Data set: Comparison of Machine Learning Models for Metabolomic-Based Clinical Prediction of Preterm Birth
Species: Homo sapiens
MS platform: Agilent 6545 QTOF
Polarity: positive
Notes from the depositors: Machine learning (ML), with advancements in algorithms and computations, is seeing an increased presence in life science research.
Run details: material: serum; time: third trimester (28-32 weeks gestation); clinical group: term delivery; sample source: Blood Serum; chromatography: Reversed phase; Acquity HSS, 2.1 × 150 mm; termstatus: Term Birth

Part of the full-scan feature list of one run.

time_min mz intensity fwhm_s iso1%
12.43 126.967 7.9e2 14 -
12.43 576.330 7.4e2 4 47
12.43 381.203 6.4e2 5 -
12.43 357.238 1.3e3 4 -
12.44 143.959 2.6e3 6 -
12.44 145.954 1.1e3 6 -
12.44 544.383 8.0e2 3 44
12.44 521.308 7.4e2 5 -
12.44 98.961 2.6e3 18 -
12.45 186.980 1.9e3 6 -
12.45 99.969 1.5e3 6 -
12.45 637.303 1.3e3 3 32
12.45 139.988 1.0e3 15 -
12.45 114.956 7.2e2 16 -
12.48 548.393 1.8e3 3 28
12.48 451.301 7.9e2 4 -
12.48 568.564 7.5e2 10 -
12.48 525.317 3.4e3 3 27
12.49 727.273 4.6e3 2 32
12.49 343.220 7.5e2 3 -
12.49 559.394 3.6e3 4 29
12.49 461.322 1.3e3 3 30
12.49 515.368 1.2e3 4 31
12.49 507.363 1.2e3 3 33
12.49 541.383 8.2e2 6 45
12.49 507.302 7.7e2 3 -
12.50 485.320 2.8e3 3 30
12.50 513.352 2.6e3 3 36
12.50 511.335 1.7e3 4 36
12.50 140.068 1.6e3 6 -
12.50 405.153 1.5e3 7 -
12.50 509.319 1.3e3 4 36
12.50 281.247 1.0e3 4 -
12.50 491.368 1.0e3 4 -
12.50 533.378 9.9e2 4 35
12.50 633.467 8.6e2 4 39
12.50 517.384 8.5e2 6 -
12.50 707.374 8.4e2 4 49
12.50 475.337 8.0e2 3 -
12.50 579.360 7.9e2 3 47
12.50 581.376 7.8e2 4 52
12.50 539.367 7.6e2 4 39
12.50 393.197 7.4e2 4 -
12.50 325.210 7.3e2 4 -
12.50 341.159 6.9e2 7 -
12.50 529.346 6.8e2 4 -
12.50 353.264 6.5e2 3 -
12.50 425.135 6.4e2 3 -
12.50 557.378 4.4e3 3 27
12.50 90.976 9.5e2 5 -
12.51 561.410 3.3e3 5 29
12.51 583.392 8.0e2 4 -
12.51 531.362 3.4e3 3 26
12.51 303.153 1.1e3 6 -
12.51 340.164 1.0e3 7 -
12.51 553.343 9.1e2 3 -
12.52 437.192 1.2e3 7 27
12.52 640.343 1.2e3 3 36
12.53 487.338 3.5e3 6 31
12.53 635.483 1.2e3 3 44
12.53 532.455 8.7e2 4 -
12.55 381.203 1.2e3 4 -
12.55 486.413 7.0e2 8 -
12.56 512.428 8.6e2 10 -
12.57 510.412 8.0e2 5 -
12.58 477.353 1.3e3 3 36
12.59 548.611 7.8e2 14 -
12.61 376.317 9.9e2 4 -
12.61 114.956 7.5e2 12 -
12.63 535.395 2.1e3 4 -
12.64 143.959 2.5e3 23 -
12.64 186.980 1.9e3 21 -
12.64 145.954 9.9e2 22 -
12.65 243.883 1.2e3 19 -
12.65 447.270 8.5e2 4 -
12.65 470.346 7.1e2 5 -
12.66 536.611 7.6e2 13 50
12.67 140.995 9.0e2 21 -
12.68 284.910 9.3e2 9 -
12.69 139.988 8.9e2 19 -
12.71 533.379 6.7e2 6 -
12.74 363.181 3.7e3 3 18
12.74 487.338 1.5e3 3 29
12.75 502.350 7.4e2 4 45
12.76 574.408 7.8e2 3 50
12.78 558.398 2.3e3 3 30
12.79 535.323 1.2e3 4 33
12.85 502.387 2.3e3 3 29
12.91 521.418 2.9e3 6 33
12.95 584.487 4.2e3 5 27
12.95 582.205 1.5e3 2 43
12.95 559.129 6.9e2 2 47
12.96 646.388 6.3e2 7 -
12.96 535.333 1.5e3 7 29
12.96 539.427 8.5e2 6 -
12.97 605.374 2.3e3 3 29
12.97 541.384 2.1e3 5 -
12.97 511.335 1.9e3 5 29
12.97 542.385 1.4e3 4 -
12.97 543.398 1.4e3 5 -
12.97 613.441 1.2e3 6 -
12.97 557.378 7.6e2 6 -
12.97 635.483 7.2e2 5 36
12.97 489.353 4.4e3 5 26
12.97 559.394 3.1e3 3 30
12.97 519.306 1.5e3 3 27
12.97 107.967 1.0e3 25 -
12.97 535.395 9.6e2 6 36
12.97 519.399 6.7e2 6 -
12.98 581.376 7.0e2 4 -
12.98 493.324 1.5e3 6 27
12.98 633.467 9.7e2 6 -
12.98 401.135 7.8e2 4 -
12.98 675.377 7.4e2 4 38
12.98 565.381 7.1e2 5 -
13.00 90.976 1.8e3 6 -
13.00 140.067 1.6e3 6 -
13.00 537.350 1.4e3 5 -
13.01 515.368 4.1e3 5 28
13.01 158.964 1.8e3 8 -
13.01 449.140 9.6e2 5 -
13.01 226.951 2.7e3 7 -
13.02 591.385 1.4e3 6 34
13.02 517.383 1.5e3 5 -
13.02 539.367 1.3e3 5 -
13.02 243.941 1.0e3 52 -
13.03 437.192 1.2e3 8 -
13.04 461.285 2.0e3 3 26
13.05 395.219 4.4e3 9 19
13.07 406.328 3.0e3 8 27
13.08 469.387 1.2e3 5 29
13.08 514.445 3.8e3 4 26
13.09 186.980 9.5e2 4 -
13.12 489.353 2.0e3 3 -
13.12 535.332 1.5e3 4 23
13.12 639.454 1.4e3 4 36
13.12 407.168 7.2e2 8 -
13.13 617.473 2.9e3 4 30
13.13 493.325 1.0e3 3 -
13.13 613.441 9.0e2 4 41
13.13 511.334 7.3e2 3 -
13.13 611.424 1.0e3 3 41
13.13 579.358 6.8e2 3 -
13.14 615.458 3.4e3 4 33
13.14 557.377 2.2e3 3 33
13.14 517.384 1.4e3 10 -
13.14 463.374 1.3e3 3 35
13.14 637.439 1.1e3 4 -
13.14 90.976 1.0e3 4 -
13.14 675.378 6.5e2 4 -
13.14 545.415 6.3e2 3 -
13.14 607.390 4.0e3 3 27
13.14 589.442 2.6e3 4 34
13.14 541.384 8.1e2 4 -
13.14 539.366 7.4e2 6 42
13.15 558.471 1.0e3 4 38
13.15 587.505 8.2e2 6 -
13.17 586.502 3.0e3 5 -
13.17 339.181 1.4e3 9 -
13.18 380.208 4.7e3 8 20
13.22 578.403 7.7e2 4 43
13.23 540.460 8.8e2 5 -
13.34 615.457 9.1e2 8 44
13.34 409.234 6.5e2 5 -
13.50 409.234 1.6e3 4 22
13.56 124.087 1.1e3 101 -
13.70 483.306 1.2e3 4 32
13.71 365.134 1.2e3 75 -
13.92 284.910 2.0e3 33 -
13.95 245.879 9.8e2 34 -
13.98 243.883 2.7e3 35 -
14.01 286.905 8.3e2 35 -
14.03 494.564 7.3e2 77 -
14.10 640.549 3.9e3 4 38
14.10 450.210 6.8e2 5 -
14.11 639.455 1.0e3 4 44
14.11 382.223 1.0e3 5 -
14.11 541.382 8.8e2 3 -
14.11 341.197 8.4e2 5 -
14.15 526.387 6.3e2 4 -
14.16 460.267 1.3e3 69 -
14.22 441.403 8.5e2 5 -
14.33 146.980 3.5e3 96 -
14.35 105.954 8.8e2 93 -
14.45 103.955 2.2e3 97 -
14.49 393.296 9.3e2 5 -
14.57 629.232 1.0e3 4 -
14.59 284.114 1.3e3 5 30
14.59 607.250 7.5e2 5 -
14.60 299.138 2.3e3 6 15
14.60 283.106 6.7e2 6 -
14.61 641.188 1.1e3 7 -
14.62 584.261 3.5e3 6 -
14.62 587.274 6.5e2 6 -
14.70 285.911 8.1e2 12 -
14.71 338.341 5.0e3 6 22
14.72 286.905 1.9e3 13 -
14.73 139.988 4.8e3 14 -
14.73 185.988 1.6e3 14 -
14.73 92.006 9.9e2 9 -
